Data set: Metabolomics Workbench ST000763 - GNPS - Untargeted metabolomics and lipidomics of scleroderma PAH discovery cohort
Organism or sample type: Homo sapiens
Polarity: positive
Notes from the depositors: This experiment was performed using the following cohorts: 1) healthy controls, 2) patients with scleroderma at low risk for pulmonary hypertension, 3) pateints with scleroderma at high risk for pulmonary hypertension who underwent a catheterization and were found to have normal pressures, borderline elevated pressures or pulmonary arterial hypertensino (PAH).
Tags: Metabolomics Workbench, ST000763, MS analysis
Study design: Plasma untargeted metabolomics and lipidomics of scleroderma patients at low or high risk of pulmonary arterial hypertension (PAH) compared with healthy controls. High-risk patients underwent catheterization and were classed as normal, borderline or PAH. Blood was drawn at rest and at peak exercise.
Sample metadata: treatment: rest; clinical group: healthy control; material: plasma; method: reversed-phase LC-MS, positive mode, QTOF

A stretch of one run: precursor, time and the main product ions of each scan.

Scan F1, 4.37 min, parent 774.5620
- +++ [>50%]: 756.5502, 774.5586
- ++ [15-50%]: 184.0725

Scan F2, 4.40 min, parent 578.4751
- +++ [>50%]: 561.4842
- ++ [15-50%]: 479.3713, 543.4761
- + [<15%]: 419.3503, 461.3598, 525.4579

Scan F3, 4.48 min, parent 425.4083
- +++ [>50%]: 88.0761, 88.1134, 425.4076
- + [<15%]: 70.0669, 209.1753, 326.2943, 326.3447

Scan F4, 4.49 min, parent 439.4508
- +++ [>50%]: 100.1128
- ++ [15-50%]: 101.1170, 102.0935, 102.1291, 338.3410, 376.2792, 422.3561
- + [<15%]: 55.0569, 83.0869, 88.1142

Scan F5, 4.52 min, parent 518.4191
- +++ [>50%]: 417.1570, 518.4170
- ++ [15-50%]: 100.1130
- + [<15%]: 83.0900, 102.0933, 305.1365, 361.1975, 417.2553, 435.2581, 473.3223

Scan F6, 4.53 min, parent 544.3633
- +++ [>50%]: 100.1128, 544.3640
- + [<15%]: 83.0845, 135.0832, 184.0707, 417.1568, 509.3314

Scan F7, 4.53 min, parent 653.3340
- +++ [>50%]: 653.3400
- ++ [15-50%]: 447.1565
- + [<15%]: 189.0306, 267.1143, 353.1808, 391.1036, 549.3203, 549.3500, 597.1323, 608.2964

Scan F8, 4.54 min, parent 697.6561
- +++ [>50%]: 184.0757, 360.3235, 514.4537, 594.1854, 598.4488
- ++ [15-50%]: 88.1133, 514.4422, 638.4465
- + [<15%]: 59.0652

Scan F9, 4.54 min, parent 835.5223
- +++ [>50%]: 417.1557, 418.1626, 419.1667, 650.3370, 818.5176
- ++ [15-50%]: 219.1749, 544.2620, 706.3671, 762.4420, 773.4980

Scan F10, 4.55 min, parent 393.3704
- +++ [>50%]: 149.0245, 150.0282, 151.0282
- ++ [15-50%]: 109.1020, 169.0427, 281.1672
- + [<15%]: 71.0898, 167.0384, 168.0369, 310.1482

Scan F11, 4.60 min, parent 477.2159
- +++ [>50%]: 335.1766, 417.1592
- ++ [15-50%]: 271.2056, 279.1137, 361.0928
- + [<15%]: 215.1434, 223.0517, 305.0345, 477.2127

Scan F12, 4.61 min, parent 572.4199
- +++ [>50%]: 572.4194
- ++ [15-50%]: 417.1606
- + [<15%]: 83.0880, 100.1146, 279.1228, 335.1733, 361.1072, 361.1968, 417.2498, 473.3154

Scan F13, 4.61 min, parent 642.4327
- +++ [>50%]: 625.3192
- ++ [15-50%]: 625.4050, 642.4328
- + [<15%]: 385.2929, 487.3406, 505.3479, 512.1977, 513.1907, 569.2604, 624.3235

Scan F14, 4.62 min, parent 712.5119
- +++ [>50%]: 621.3083, 694.3642, 712.5060
- ++ [15-50%]: 88.0779, 88.1139, 643.2918, 644.2970, 668.3126
- + [<15%]: 89.1180, 184.0742

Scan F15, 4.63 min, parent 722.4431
- +++ [>50%]: 621.3080
- ++ [15-50%]: 100.1135, 102.1293
- + [<15%]: 101.1155, 509.1848, 565.2465, 622.3116, 623.3149

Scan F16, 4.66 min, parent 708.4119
- +++ [>50%]: 88.1133, 621.3081
- ++ [15-50%]: 88.0766
- + [<15%]: 509.1848, 565.2451, 706.1415

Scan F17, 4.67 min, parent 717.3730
- +++ [>50%]: 184.0724, 717.3801
- ++ [15-50%]: 97.0766
- + [<15%]: 124.9977, 616.1651, 618.1772, 621.3136, 622.3204, 643.3069, 659.2749

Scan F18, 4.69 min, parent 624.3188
- +++ [>50%]: 624.3167
- ++ [15-50%]: 512.1913
- + [<15%]: 224.0556, 454.1252, 455.1290, 456.1297, 510.1843, 511.1893, 567.2542, 568.2541

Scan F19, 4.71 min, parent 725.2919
- +++ [>50%]: 643.2896
- ++ [15-50%]: 684.2344, 725.2938
- + [<15%]: 624.3195

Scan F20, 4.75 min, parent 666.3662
- +++ [>50%]: 621.3068, 666.3647
- + [<15%]: 509.1827, 565.2435

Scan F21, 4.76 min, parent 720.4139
- +++ [>50%]: 720.4091
- ++ [15-50%]: 100.1133, 621.3067
- + [<15%]: 83.0869, 509.1827, 565.2442, 718.1145

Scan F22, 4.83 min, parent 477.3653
- +++ [>50%]: 477.3673
- ++ [15-50%]: 59.0633, 335.1746, 361.0914, 417.1582
- + [<15%]: 223.0516, 271.2081, 279.1141, 305.0362, 460.2722

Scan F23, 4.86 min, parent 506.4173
- +++ [>50%]: 88.0779, 88.1138
- ++ [15-50%]: 418.3754, 446.3730
- + [<15%]: 268.1586, 377.0844, 400.3649, 433.1598, 489.2045

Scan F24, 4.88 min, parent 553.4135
- +++ [>50%]: 553.4181
- ++ [15-50%]: 59.0634
- + [<15%]: 88.0796, 100.1166, 165.0988, 165.1042, 448.3407, 493.2477, 500.4789

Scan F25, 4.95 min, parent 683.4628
- +++ [>50%]: 683.4625
- + [<15%]: 59.0641, 567.2131, 567.2554, 610.3079, 622.3074, 622.3210, 623.2961, 623.3260, 623.4301

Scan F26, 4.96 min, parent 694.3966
- +++ [>50%]: 694.3954
- ++ [15-50%]: 579.5342
- + [<15%]: 74.0984

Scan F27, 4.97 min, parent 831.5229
- +++ [>50%]: 831.5136
- ++ [15-50%]: 219.1736
- + [<15%]: 184.0693, 441.3037, 590.2428, 646.2946, 646.3195, 686.4690, 702.3575, 702.3762

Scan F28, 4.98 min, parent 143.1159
- +++ [>50%]: 59.0636, 101.1084, 143.1182
- ++ [15-50%]: 84.0821, 102.0927
- + [<15%]: 60.0459

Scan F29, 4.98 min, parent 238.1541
- +++ [>50%]: 238.1572
- ++ [15-50%]: 84.0810, 196.1416, 221.1470
- + [<15%]: 95.0215, 112.0554, 137.0350, 154.0633, 179.0831, 196.9173

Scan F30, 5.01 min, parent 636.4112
- +++ [>50%]: 619.2939
- ++ [15-50%]: 563.2318, 636.4203
- + [<15%]: 257.1858, 281.1327, 507.1577

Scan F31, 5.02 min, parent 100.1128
- +++ [>50%]: 55.0579, 83.0877, 100.1142
- + [<15%]: 53.0426

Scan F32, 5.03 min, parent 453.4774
- +++ [>50%]: 100.1151, 354.2903, 354.3618, 354.3791
- ++ [15-50%]: 59.0704, 88.1131, 212.1619, 240.1402, 393.3018, 436.1969

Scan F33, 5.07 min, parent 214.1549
- +++ [>50%]: 113.0370, 197.1313, 214.1509
- ++ [15-50%]: 127.0883, 155.0860, 172.9867
- + [<15%]: 85.0426, 113.9508

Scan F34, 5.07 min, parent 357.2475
- +++ [>50%]: 357.2472
- ++ [15-50%]: 162.9462, 348.2388
- + [<15%]: 57.0799, 100.1167, 118.9190, 222.0255, 236.2265, 252.1303, 348.2202

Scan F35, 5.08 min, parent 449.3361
- +++ [>50%]: 59.0635, 449.3351
- ++ [15-50%]: 350.3481

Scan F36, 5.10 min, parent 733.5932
- +++ [>50%]: 675.5414
- ++ [15-50%]: 184.0734, 733.5943

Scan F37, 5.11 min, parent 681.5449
- +++ [>50%]: 681.5454
- ++ [15-50%]: 498.4857, 621.3076, 622.4770
- + [<15%]: 453.1198, 474.4628, 492.4678, 492.4892, 509.1810, 565.2537

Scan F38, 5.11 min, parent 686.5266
- +++ [>50%]: 675.5428, 686.5172
- ++ [15-50%]: 184.0727, 514.4540, 638.4449
- + [<15%]: 59.0640, 514.4131, 668.5198

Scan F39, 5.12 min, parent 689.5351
- +++ [>50%]: 689.5288
- ++ [15-50%]: 622.4709, 671.5146, 681.5519
- + [<15%]: 184.0710, 185.0869, 498.4853, 514.4619, 638.4380, 638.4618

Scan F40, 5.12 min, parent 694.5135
- +++ [>50%]: 694.5151
- ++ [15-50%]: 579.5340
- + [<15%]: 74.0974, 280.2566, 448.7915, 474.4684, 492.4823, 654.4201, 664.9788

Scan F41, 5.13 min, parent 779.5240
- +++ [>50%]: 697.5242, 779.5291
- ++ [15-50%]: 638.4538
- + [<15%]: 184.0769, 514.4600, 617.1810, 675.2186

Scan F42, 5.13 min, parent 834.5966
- +++ [>50%]: 492.4746, 816.5783, 834.5876
- + [<15%]: 236.2362, 264.2670, 474.4647, 510.4868, 654.5331

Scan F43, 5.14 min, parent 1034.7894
- +++ [>50%]: 697.5234, 1034.7791
- ++ [15-50%]: 638.4501, 972.4627
- + [<15%]: 104.1052, 514.4539, 623.5012, 644.2917, 698.5110, 910.7418

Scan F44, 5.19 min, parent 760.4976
- +++ [>50%]: 702.5576
- ++ [15-50%]: 184.0732
- + [<15%]: 701.5580

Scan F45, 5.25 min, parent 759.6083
- +++ [>50%]: 701.5566
- ++ [15-50%]: 184.0732, 759.6039

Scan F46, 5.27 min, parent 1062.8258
- +++ [>50%]: 701.5585, 723.5411, 1062.8176
- + [<15%]: 184.0727, 540.4738, 664.4667, 724.5354, 724.5665

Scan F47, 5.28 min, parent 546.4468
- +++ [>50%]: 100.1128, 546.4492
- + [<15%]: 83.0890, 184.0746, 447.3810, 529.3900

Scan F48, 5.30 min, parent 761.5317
- +++ [>50%]: 703.5651
- ++ [15-50%]: 184.0732, 616.1789, 702.5616, 723.5429
- + [<15%]: 185.0764, 219.1740, 664.4712, 731.5184

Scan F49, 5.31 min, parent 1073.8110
- +++ [>50%]: 723.5411, 1073.8171
- ++ [15-50%]: 664.4724

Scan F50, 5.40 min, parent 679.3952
- +++ [>50%]: 59.0635, 184.0712, 619.1832
- ++ [15-50%]: 185.0761, 618.1844, 619.2089
- + [<15%]: 186.0751, 621.3373

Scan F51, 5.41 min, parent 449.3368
- +++ [>50%]: 449.3413
- ++ [15-50%]: 59.0633, 431.3799
- + [<15%]: 150.0282, 151.0281, 165.0896, 165.0966, 206.1257, 350.3411, 366.2102

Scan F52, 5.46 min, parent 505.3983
- +++ [>50%]: 505.3974
- ++ [15-50%]: 59.0646
- + [<15%]: 470.3662

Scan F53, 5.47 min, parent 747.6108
- +++ [>50%]: 689.5570
- ++ [15-50%]: 184.0732

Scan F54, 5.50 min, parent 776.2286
- +++ [>50%]: 593.4584, 617.1791, 717.4468, 776.2298
- ++ [15-50%]: 281.0524, 355.0703, 371.1021, 445.1240, 616.1733
- + [<15%]: 503.1021

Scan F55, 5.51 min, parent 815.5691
- +++ [>50%]: 757.5460, 815.5762
- ++ [15-50%]: 219.1745, 626.5196
- + [<15%]: 184.0742, 233.1907, 599.5090, 752.5202, 756.5567, 798.5308

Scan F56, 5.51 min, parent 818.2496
- +++ [>50%]: 730.5234, 731.5336, 745.4726, 818.2496
- ++ [15-50%]: 219.1757, 786.5353, 787.0302, 801.5350
- + [<15%]: 731.5758, 760.5554

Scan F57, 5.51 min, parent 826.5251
- +++ [>50%]: 826.5359
- + [<15%]: 184.0754, 621.4796, 643.4693, 741.5557, 766.5478, 767.4601, 768.5366, 808.5813, 823.8918

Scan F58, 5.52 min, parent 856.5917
- +++ [>50%]: 856.5918
- ++ [15-50%]: 184.0721, 755.5368, 798.5629
- + [<15%]: 754.5450, 756.5444, 757.5259, 757.5591, 796.4761, 812.4752

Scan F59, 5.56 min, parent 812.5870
- +++ [>50%]: 754.5345
- + [<15%]: 184.0729

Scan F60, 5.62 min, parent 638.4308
- +++ [>50%]: 621.3058
- ++ [15-50%]: 509.1864, 638.4260
- + [<15%]: 88.1132, 335.1785, 565.2474

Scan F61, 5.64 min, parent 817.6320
- +++ [>50%]: 730.5354
- ++ [15-50%]: 184.0730
- + [<15%]: 219.1738, 744.4641, 759.5688

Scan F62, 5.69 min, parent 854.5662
- +++ [>50%]: 854.5641
- ++ [15-50%]: 577.5180
- + [<15%]: 184.0727, 837.5473

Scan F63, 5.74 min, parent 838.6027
- +++ [>50%]: 780.5505
- ++ [15-50%]: 838.6014
- + [<15%]: 184.0729

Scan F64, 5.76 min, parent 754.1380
- +++ [>50%]: 184.0740, 726.5602
- ++ [15-50%]: 666.4808, 703.5687, 704.5762, 705.5801, 725.5482, 727.5605
- + [<15%]: 619.4744, 620.4677

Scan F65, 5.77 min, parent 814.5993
- +++ [>50%]: 756.5507
- ++ [15-50%]: 814.6025
- + [<15%]: 184.0731

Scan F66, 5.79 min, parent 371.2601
- +++ [>50%]: 371.2634
- ++ [15-50%]: 162.9462, 264.2672, 362.2581
- + [<15%]: 118.9226, 184.0702, 222.0189, 236.2387, 239.1403, 252.1549

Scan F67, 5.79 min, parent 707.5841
- +++ [>50%]: 707.5845
- ++ [15-50%]: 184.0728
- + [<15%]: 185.0759, 186.0772, 187.0802, 689.5864, 704.5670

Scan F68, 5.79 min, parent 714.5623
- +++ [>50%]: 703.5725
- ++ [15-50%]: 184.0725, 542.4860, 573.4876, 666.4814
- + [<15%]: 704.5757

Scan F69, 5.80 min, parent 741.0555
- +++ [>50%]: 184.0733, 703.5737, 725.5441
- ++ [15-50%]: 542.4883, 666.4811, 682.4475, 741.0546
- + [<15%]: 595.4762, 666.4988, 719.4209

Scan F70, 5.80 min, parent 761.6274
- +++ [>50%]: 703.5721
- ++ [15-50%]: 184.0734, 761.6215

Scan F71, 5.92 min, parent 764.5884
- +++ [>50%]: 623.5016, 706.5380
- ++ [15-50%]: 184.0737
- + [<15%]: 337.2735

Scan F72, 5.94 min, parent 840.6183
- +++ [>50%]: 782.5662
- ++ [15-50%]: 840.6134
- + [<15%]: 184.0728

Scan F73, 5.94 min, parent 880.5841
- +++ [>50%]: 603.5328, 880.5753
- + [<15%]: 184.0739, 863.5592

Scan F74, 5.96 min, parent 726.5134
- +++ [>50%]: 543.4918, 585.4847, 667.4847
- + [<15%]: 299.2582, 542.4888, 666.4763

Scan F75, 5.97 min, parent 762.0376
- +++ [>50%]: 762.0427
- + [<15%]: 184.0740, 472.2431, 500.3158, 502.3228, 573.4751, 599.5031, 633.9267, 703.5771, 748.5594

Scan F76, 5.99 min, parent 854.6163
- +++ [>50%]: 671.4990, 795.4927
- + [<15%]: 146.9830, 184.0730, 649.5124, 796.5734, 819.5718, 836.6323, 837.5738, 837.5984

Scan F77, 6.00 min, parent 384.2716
- +++ [>50%]: 384.2719
- ++ [15-50%]: 162.9478, 222.0201, 262.2557, 367.2199, 375.2679
- + [<15%]: 118.9193, 227.1290, 375.2852, 381.1515

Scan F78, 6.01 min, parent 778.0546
- +++ [>50%]: 184.0724, 732.5490, 751.5695
- ++ [15-50%]: 595.4661, 668.4847, 719.4777, 727.5580, 732.5789, 751.5943
- + [<15%]: 756.5677

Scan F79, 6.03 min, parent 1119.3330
- +++ [>50%]: 1119.3438
- ++ [15-50%]: 598.5535, 705.5862, 727.5795, 732.5369, 751.5433, 754.5387, 755.5315, 806.5571
- + [<15%]: 727.5671

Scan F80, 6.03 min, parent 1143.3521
- +++ [>50%]: 725.5645, 754.5371, 806.5703
- ++ [15-50%]: 184.0774, 727.5950, 751.5273, 752.5685, 806.5382, 829.5655
- + [<15%]: 829.5231

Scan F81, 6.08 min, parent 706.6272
- +++ [>50%]: 184.0734
- ++ [15-50%]: 185.0763

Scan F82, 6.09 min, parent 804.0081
- +++ [>50%]: 184.0725, 782.5629, 783.5706
- ++ [15-50%]: 745.4731, 784.5742
- + [<15%]: 124.9991, 185.0755, 603.5301, 621.4892, 745.5384

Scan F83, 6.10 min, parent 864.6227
- +++ [>50%]: 806.5656
- ++ [15-50%]: 864.6200
- + [<15%]: 184.0733

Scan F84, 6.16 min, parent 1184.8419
- +++ [>50%]: 782.5635, 804.5489, 805.5544
- ++ [15-50%]: 783.5699, 1184.8264
- + [<15%]: 184.0757, 621.4830, 622.4714, 745.4673

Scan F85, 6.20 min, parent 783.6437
- +++ [>50%]: 184.0732
- ++ [15-50%]: 185.0761
- + [<15%]: 125.0007, 781.0690

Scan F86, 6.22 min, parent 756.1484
- +++ [>50%]: 184.0736
- + [<15%]: 185.0742

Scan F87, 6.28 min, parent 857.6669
- +++ [>50%]: 758.5674
- + [<15%]: 184.0737

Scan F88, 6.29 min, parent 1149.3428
- +++ [>50%]: 758.5663, 780.5450, 1149.3376
- ++ [15-50%]: 184.0724, 759.5694, 781.5549, 782.5637
- + [<15%]: 721.4694, 760.5840

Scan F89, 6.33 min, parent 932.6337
- +++ [>50%]: 655.5571
- ++ [15-50%]: 833.5800, 915.6093
- + [<15%]: 655.5800, 655.6030, 769.4714, 790.5668, 915.5695, 932.6474

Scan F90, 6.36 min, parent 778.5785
- +++ [>50%]: 778.5752
- ++ [15-50%]: 637.5167
- + [<15%]: 184.0735, 579.5406

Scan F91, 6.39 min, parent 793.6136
- +++ [>50%]: 184.0735, 784.5832, 785.5861
- + [<15%]: 185.0766, 652.5291, 786.5932

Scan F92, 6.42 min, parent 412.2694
- +++ [>50%]: 345.2079, 412.2689
- ++ [15-50%]: 319.1962, 346.2103
- + [<15%]: 125.0002, 162.9478, 295.1924, 320.1903

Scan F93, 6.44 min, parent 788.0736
- +++ [>50%]: 184.0728
- ++ [15-50%]: 185.0766, 186.0779
- + [<15%]: 187.0823, 773.5856, 784.5873, 785.5879

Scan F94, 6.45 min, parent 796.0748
- +++ [>50%]: 184.0732, 784.5797, 785.5839
- ++ [15-50%]: 796.0712
- + [<15%]: 579.5299, 623.4937, 624.4992, 747.4922, 748.4852, 766.5749

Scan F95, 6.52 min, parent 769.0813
- +++ [>50%]: 184.0732
- + [<15%]: 185.0766

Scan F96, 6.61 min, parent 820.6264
- +++ [>50%]: 184.0734, 762.5869
- ++ [15-50%]: 185.0765
- + [<15%]: 186.0788, 761.5861, 782.5621

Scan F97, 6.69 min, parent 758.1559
- +++ [>50%]: 184.0733

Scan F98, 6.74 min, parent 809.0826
- +++ [>50%]: 184.0733
- ++ [15-50%]: 625.5156, 749.5048, 760.5781, 761.5881, 782.5577, 783.5720, 809.0785
- + [<15%]: 603.5326, 750.5118

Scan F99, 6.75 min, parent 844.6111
- +++ [>50%]: 786.5972
- ++ [15-50%]: 184.0733
- + [<15%]: 761.5817

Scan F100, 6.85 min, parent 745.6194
- +++ [>50%]: 604.5378, 745.6128
- ++ [15-50%]: 184.0741
- + [<15%]: 603.5331
